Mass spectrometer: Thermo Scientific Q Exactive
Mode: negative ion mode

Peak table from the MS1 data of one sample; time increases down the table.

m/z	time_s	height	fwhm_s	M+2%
874.987	1048	3.0e5	8	-
782.957	1048	2.9e5	13	-
962.049	1048	2.9e5	6	-
903.506	1048	2.8e5	7	-
551.443	1048	2.5e5	11	-
685.976	1048	2.5e5	6	-
659.979	1048	2.3e5	4	-
504.996	1048	2.1e5	7	-
674.981	1048	2.1e5	11	-
769.023	1048	2.1e5	7	-
897.497	1048	2.0e5	14	-
304.963	1048	1.5e5	6	-
593.030	1048	9.0e4	5	-
717.018	1049	3.1e5	15	-
804.961	1049	2.6e5	3	-
560.978	1049	2.6e5	8	-
742.959	1049	2.5e5	6	-
968.965	1049	2.2e5	6	-
944.007	1049	4.1e5	4	-
756.041	1049	3.4e5	7	-
932.027	1049	2.7e5	3	-
390.001	1049	2.2e5	16	-
879.545	1049	1.7e5	4	-
492.007	1049	1.7e5	19	-
306.198	1049	9.4e4	10	-
966.959	1050	3.9e5	7	-
623.983	1050	3.6e5	10	-
915.487	1050	3.2e5	10	-
734.441	1050	2.6e5	7	-
939.447	1050	2.1e5	6	-
633.545	1050	9.3e4	3	-
342.979	1050	3.7e5	35	-
582.981	1050	3.5e5	6	-
891.025	1050	3.4e5	9	-
942.998	1050	3.1e5	4	-
644.974	1050	3.0e5	8	-
550.619	1050	2.4e5	10	-
619.020	1050	2.4e5	8	-
850.524	1050	2.4e5	9	-
120.020	1050	2.1e5	7	-
141.194	1050	2.0e5	3	-
942.941	1050	1.8e5	6	-
574.554	1050	9.5e4	4	-
224.130	1050	7.4e4	7	-
594.961	1051	3.9e5	5	-
689.476	1051	3.8e5	15	-
768.522	1051	3.6e5	10	-
792.985	1051	3.6e5	12	-
562.971	1051	2.9e5	8	-
664.984	1051	2.7e5	5	-
648.974	1051	1.8e5	10	-
345.220	1051	3.6e5	12	-
471.985	1051	3.5e5	15	-
979.949	1051	3.2e5	4	-
659.980	1051	2.7e5	4	-
263.149	1051	2.6e5	6	-
568.010	1051	2.5e5	6	-
763.950	1051	2.4e5	15	-
799.969	1051	2.3e5	4	-
996.989	1051	2.3e5	4	-
645.959	1051	2.2e5	4	-
203.033	1051	1.8e5	5	-
828.990	1051	9.5e4	5	-
505.473	1052	4.0e5	7	-
758.968	1052	2.5e5	6	-
124.002	1052	2.4e5	12	-
595.992	1052	2.0e5	9	-
137.028	1052	1.7e5	3	-
495.006	1052	1.6e5	5	-
374.014	1052	1.6e5	6	-
331.000	1053	4.2e5	25	-
344.810	1053	3.4e5	9	-
120.017	1053	3.4e5	4	-
546.963	1053	3.2e5	6	-
558.455	1053	2.7e5	3	-
262.876	1053	2.6e5	19	-
813.015	1053	2.2e5	4	-
607.973	1053	1.9e5	3	-
264.008	1053	1.9e5	2	-
729.946	1053	1.7e5	4	-
426.737	1053	1.7e5	12	-
744.912	1053	1.6e5	6	-
410.722	1053	1.6e5	5	-
365.964	1053	1.6e5	3	-
225.994	1053	1.5e5	7	-
138.988	1053	1.5e5	7	-
742.456	1053	1.5e5	7	-
475.950	1053	4.2e5	4	-
676.965	1053	3.7e5	5	-
553.960	1053	3.6e5	3	-
566.471	1053	3.4e5	8	-
717.966	1053	2.9e5	6	-
248.997	1053	2.7e5	10	-
322.000	1053	2.5e5	6	-
722.963	1053	2.4e5	2	-
778.935	1053	2.3e5	4	-
655.959	1053	2.2e5	2	-
410.003	1053	2.2e5	3	-
647.944	1053	2.1e5	7	-
109.041	1053	2.1e5	6	-
340.990	1053	2.0e5	4	-
764.941	1053	2.0e5	5	-
404.998	1053	1.9e5	7	-
180.038	1053	1.7e5	6	-
741.982	1053	1.7e5	3	-
682.963	1053	1.7e5	14	-
701.457	1053	1.6e5	4	-
860.937	1053	1.5e5	10	-
447.968	1053	1.5e5	8	-
606.999	1053	1.5e5	4	-
525.468	1054	2.7e5	4	-
569.934	1054	1.9e5	4	-
322.995	1054	1.6e5	4	-
171.027	1054	1.2e5	3	-
536.948	1054	3.0e5	4	-
442.964	1054	2.6e5	6	-
517.452	1054	2.3e5	4	-
578.952	1054	2.1e5	3	-
573.955	1054	2.1e5	3	-
435.952	1054	1.7e5	6	-
443.996	1054	1.6e5	4	-
552.928	1054	1.6e5	4	-
591.971	1054	1.4e5	3	-
141.235	1054	1.3e5	6	-
466.954	1055	3.9e5	7	-
411.983	1055	3.8e5	5	-
384.951	1055	3.6e5	6	-
548.957	1055	3.5e5	6	-
630.960	1055	3.1e5	5	-
528.932	1055	2.9e5	2	-
412.967	1055	2.9e5	8	-
610.936	1055	2.7e5	6	-
696.932	1055	2.6e5	4	-
495.947	1055	2.3e5	3	-
662.908	1055	2.2e5	3	-
247.105	1055	1.9e5	6	-
600.934	1055	1.9e5	2	-
575.987	1055	1.9e5	2	-
329.980	1055	1.9e5	4	-
580.905	1055	1.8e5	4	-
606.942	1055	1.6e5	3	-
524.939	1055	1.5e5	3	-
328.000	1055	1.5e5	4	-
654.922	1055	1.5e5	2	-
565.941	1055	1.2e5	4	-
728.881	1055	1.2e5	3	-
143.999	1055	1.1e5	6	-
181.087	1055	3.3e5	5	-
99.038	1055	3.0e5	10	-
614.929	1055	2.9e5	6	-
330.964	1055	2.6e5	7	-
533.986	1055	2.5e5	3	-
532.925	1055	2.0e5	5	-
518.931	1055	1.8e5	5	-
646.878	1055	1.6e5	4	-
487.931	1055	1.4e5	2	-
288.978	1055	1.1e5	6	-
435.944	1055	1.1e5	4	-
517.946	1055	9.1e4	3	-
574.910	1055	8.8e4	2	-
196.994	1056	3.7e5	3	-
98.975	1056	2.3e5	3	-
180.933	1056	1.9e5	5	-
141.000	1056	1.8e5	3	-
451.975	1056	1.3e5	6	-
173.957	1056	1.3e5	5	-
232.965	1056	1.2e5	9	-
240.992	1056	7.4e4	4	-
302.948	1056	3.7e5	7	-
101.981	1056	3.3e5	3	-
232.925	1056	1.9e5	2	-
248.985	1056	1.7e5	8	-
470.925	1056	1.5e5	7	-
380.935	1056	1.4e5	7	-
498.902	1056	1.3e5	5	-
369.973	1056	1.1e5	6	-
344.932	1056	1.0e5	5	-
299.006	1056	8.7e4	13	-
490.915	1056	8.3e4	5	-
426.935	1056	8.1e4	6	-
212.090	1056	7.2e4	7	-
84.991	1056	6.8e4	3	-
458.910	1057	3.9e5	6	-
368.919	1057	2.6e5	7	-
196.983	1057	2.1e5	16	-
436.928	1057	2.1e5	7	-
354.925	1057	1.8e5	6	-
280.969	1057	1.6e5	5	-
416.899	1057	1.6e5	7	-
482.871	1057	1.4e5	4	-
564.874	1057	1.2e5	4	-
410.904	1057	1.2e5	3	-
392.881	1057	1.1e5	6	-
206.975	1057	8.8e4	10	-
345.962	1057	8.0e4	5	-
276.950	1057	7.4e4	11	-
353.941	1057	5.7e4	6	-
388.922	1058	1.5e5	6	-
158.939	1058	1.5e5	3	-
438.907	1058	1.0e5	5	-
